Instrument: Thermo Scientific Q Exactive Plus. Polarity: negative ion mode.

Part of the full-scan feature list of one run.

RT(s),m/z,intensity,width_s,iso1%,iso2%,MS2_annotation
694,579.173,1.8e6,3,30,7,
696,481.318,2.3e6,3,30,-,
698,471.243,7.8e6,4,27,3,
698,623.199,1.6e6,3,32,6,
699,453.286,6.5e7,3,28,5,
699,407.280,5.6e7,3,25,4,
699,815.592,1.4e7,3,52,15,
699,470.276,2.0e6,3,25,5,
699,492.297,1.5e6,3,28,-,C27H42NO7-
699,837.599,1.4e6,3,57,-,
699,475.268,1.4e6,4,34,3,
699,513.290,1.5e6,4,31,4,
700,553.321,4.5e6,3,34,-,
700,667.225,1.7e6,3,33,9,
702,393.265,1.8e6,3,24,-,
702,711.251,1.2e6,3,38,9,
703,481.318,1.9e6,2,30,4,
704,112.986,1.6e6,10,-,-,
704,399.222,1.7e6,3,21,4,
705,513.290,1.8e6,4,27,-,
707,405.265,1.3e8,3,26,4,
707,451.271,1.1e8,3,27,4,C25H39O7-
707,811.561,3.4e7,3,53,16,
707,506.349,4.8e6,3,34,7,
707,531.300,3.6e6,4,31,6,
707,490.282,2.4e6,3,29,-,C27H40NO7-
707,468.261,2.4e6,3,27,-,
707,473.253,1.9e6,4,26,5,C25H38NaO7-
707,833.544,1.4e6,3,45,16,
707,441.242,1.2e6,3,30,34,
708,556.332,4.1e6,3,32,-,
709,490.354,2.7e6,3,32,5,C29H48NO5-
712,112.986,1.6e6,8,-,-,
712,395.190,1.6e6,3,24,-,
713,556.332,7.0e6,3,32,4,
713,464.220,2.4e6,4,29,5,C26H30N3O5-
715,112.986,1.5e6,4,-,-,
716,783.441,1.2e6,2,42,12,
717,471.243,2.4e7,3,27,3,
718,387.287,1.2e7,3,22,3,
718,112.986,2.0e6,6,-,-,
718,795.478,1.4e6,3,47,14,
720,453.286,3.2e7,3,28,5,
720,321.208,2.6e6,3,21,2,C19H29O4-
720,146.966,1.5e6,10,-,-,
723,520.329,1.7e6,3,30,-,
724,449.292,2.6e6,2,27,5,
724,407.281,1.9e6,4,26,4,
724,286.239,1.4e6,3,15,-,C16H32NO3-
725,483.333,1.8e7,3,30,5,
725,112.986,1.9e6,10,-,-,
727,435.276,3.1e6,3,27,-,
727,397.206,1.3e6,4,23,4,
728,427.180,3.9e6,4,23,3,C21H31O7S-
728,492.334,1.3e6,4,33,6,C28H46NO6-
730,515.305,2.0e7,3,30,3,
731,437.291,5.9e7,3,28,4,C25H41O6-
731,783.601,3.4e7,3,53,-,
731,391.285,1.4e7,3,25,-,
731,465.322,4.4e6,3,28,-,
731,459.273,1.9e6,2,-,-,C25H40NaO6-
732,497.295,2.6e6,4,29,5,
732,799.597,7.4e6,3,57,14,
732,451.271,2.3e6,5,30,-,
732,405.265,2.2e6,4,25,-,
732,497.349,1.6e6,3,-,-,
732,311.187,1.6e6,3,-,-,
732,379.077,1.3e6,3,-,-,
733,815.592,2.7e8,3,52,16,
733,453.286,2.6e8,5,27,5,C25H41O7-
733,407.280,1.8e8,5,25,4,
733,90.621,1.7e7,2,-,-,
733,470.276,9.5e6,4,25,5,
733,90.732,8.9e6,2,-,-,
733,813.577,4.8e6,3,56,-,
733,443.257,2.9e6,6,29,38,
733,90.844,2.6e6,2,-,-,
734,453.233,3.7e7,4,27,3,
734,861.570,1.2e7,3,53,18,
734,837.599,4.7e6,6,56,16,
735,492.297,3.9e6,6,33,6,
736,448.307,1.8e6,2,-,-,
736,475.268,2.1e6,4,23,-,C25H40NaO7-
737,371.077,1.2e6,3,-,-,
738,315.254,2.0e6,3,21,-,C18H35O4-
738,499.311,1.5e6,5,36,-,
739,437.291,5.1e8,4,28,5,
739,783.601,3.1e8,2,53,16,
739,391.285,7.2e7,4,26,4,
739,799.596,2.5e7,3,53,16,
739,87.065,5.0e6,2,-,-,
739,1175.895,3.8e6,2,79,29,
739,529.285,3.2e6,3,31,-,
739,116.929,2.9e6,12,-,-,
739,784.634,1.4e6,3,-,-,
739,231.932,1.4e6,13,-,-,
739,88.844,1.2e6,3,-,-,
740,87.067,1.7e7,3,-,-,
740,805.584,3.1e6,4,55,17,
740,843.684,2.5e6,3,63,20,
740,87.290,2.4e6,3,-,-,
740,476.302,2.0e6,6,28,8,
740,497.295,2.0e6,6,32,-,
740,427.263,1.5e6,4,30,34,
740,549.105,1.5e7,3,30,6,
740,459.273,2.7e6,6,27,6,
741,515.305,2.5e7,6,31,2,
744,593.130,1.5e7,3,34,7,C30H25O13-
744,293.176,1.6e6,3,17,-,
744,983.651,1.4e6,4,67,26,
744,591.319,4.1e7,5,37,8,
744,654.315,1.8e6,3,33,8,
744,267.124,1.6e6,2,15,-,C14H19O5-
744,613.301,1.5e6,5,34,7,C33H42N4NaO6-
745,497.349,3.5e6,11,30,6,
746,490.354,3.2e6,3,30,5,
746,683.162,2.9e6,3,36,-,
747,112.986,2.1e6,6,-,-,
747,513.290,1.7e6,3,30,-,
748,279.109,1.5e6,3,-,-,
748,215.165,5.8e6,3,12,-,
748,311.223,1.4e6,7,19,-,C18H31O4-
749,459.203,1.9e6,3,26,4,
751,362.292,7.0e6,3,21,3,
751,146.966,1.2e6,10,-,-,
752,435.276,1.3e7,3,28,-,C25H39O6-
752,389.270,3.2e6,3,26,-,
752,112.986,2.1e6,9,-,-,
753,540.338,1.4e6,4,31,-,
754,465.322,6.8e6,3,30,5,
755,805.584,3.0e6,2,58,-,
755,415.318,2.4e6,3,24,-,
755,459.274,1.7e6,4,28,6,
755,443.089,1.5e6,5,16,-,
755,476.302,1.3e6,3,30,-,
756,437.291,9.0e7,4,26,4,C25H41O6-
756,783.601,2.8e7,2,51,15,
756,391.285,1.1e7,4,25,4,
756,537.326,6.8e6,4,31,5,C30H49O6S-
756,513.290,1.9e6,4,29,-,C27H45O7S-
756,116.929,1.8e6,28,-,-,
756,779.570,3.1e7,2,53,-,
756,781.584,1.8e7,3,48,-,
756,455.248,4.6e6,4,25,-,
756,231.932,1.5e6,4,-,-,
756,803.568,1.2e6,4,41,-,
757,435.275,1.2e8,3,27,-,
757,389.270,1.8e7,3,27,-,
757,457.258,2.5e6,3,26,-,
759,112.986,2.3e6,4,-,-,
759,497.295,1.3e6,6,31,3,
760,239.129,3.0e6,3,13,-,C13H19O4-
761,383.078,1.4e6,4,21,-,C20H15O8-
763,101.981,1.3e6,9,-,-,
764,459.203,1.2e7,3,27,5,
764,112.986,3.2e6,4,2,1,
764,319.192,1.6e6,3,21,17,C19H27O4-
764,507.102,1.3e6,5,20,-,
764,329.234,9.1e6,4,20,2,
764,313.239,8.3e6,3,19,2,
765,549.290,2.1e6,4,33,-,
766,194.083,3.1e6,3,10,-,
767,741.147,1.5e6,3,38,11,
768,406.264,2.2e6,4,22,4,C20H40NO5S-
770,489.131,1.8e6,3,19,-,
771,435.276,2.9e6,3,28,-,C25H39O6-
771,116.929,1.2e6,6,-,-,
773,311.223,2.4e6,4,19,-,
774,112.986,2.4e6,7,-,-,
774,449.328,2.2e6,3,29,5,
774,495.334,1.9e6,4,31,5,
776,553.144,1.7e6,3,17,-,
777,315.255,3.0e6,3,20,-,
777,383.329,1.4e6,3,22,-,
778,459.273,1.9e6,3,-,-,
778,438.263,1.4e6,3,19,-,
779,537.326,5.8e6,4,32,2,
780,783.601,3.8e8,4,53,15,
780,391.285,3.4e7,4,27,4,
780,87.178,1.4e7,3,-,-,
780,87.289,4.0e6,3,-,-,
780,454.281,2.4e6,5,27,5,
781,437.291,2.6e8,5,27,5,
781,87.066,2.7e7,3,-,-,
781,497.295,3.8e6,3,31,-,
781,805.584,6.8e6,6,50,16,
781,827.665,1.8e6,3,61,15,
781,231.932,1.2e6,7,-,-,
782,481.354,5.1e6,3,31,5,
782,476.302,3.2e6,8,29,6,
782,116.928,2.1e6,12,-,-,
782,504.370,1.2e6,3,-,-,C30H50NO5-
784,112.986,2.4e6,6,-,-,
784,538.354,1.2e6,3,36,-,
784,459.273,2.5e6,6,27,4,C25H40NaO6-
785,315.254,1.4e7,3,20,2,
785,555.300,1.8e6,5,33,6,C29H47O8S-
785,553.144,1.6e6,4,21,-,
785,409.344,1.4e6,3,23,-,
786,435.275,2.2e7,3,28,-,C25H39O6-
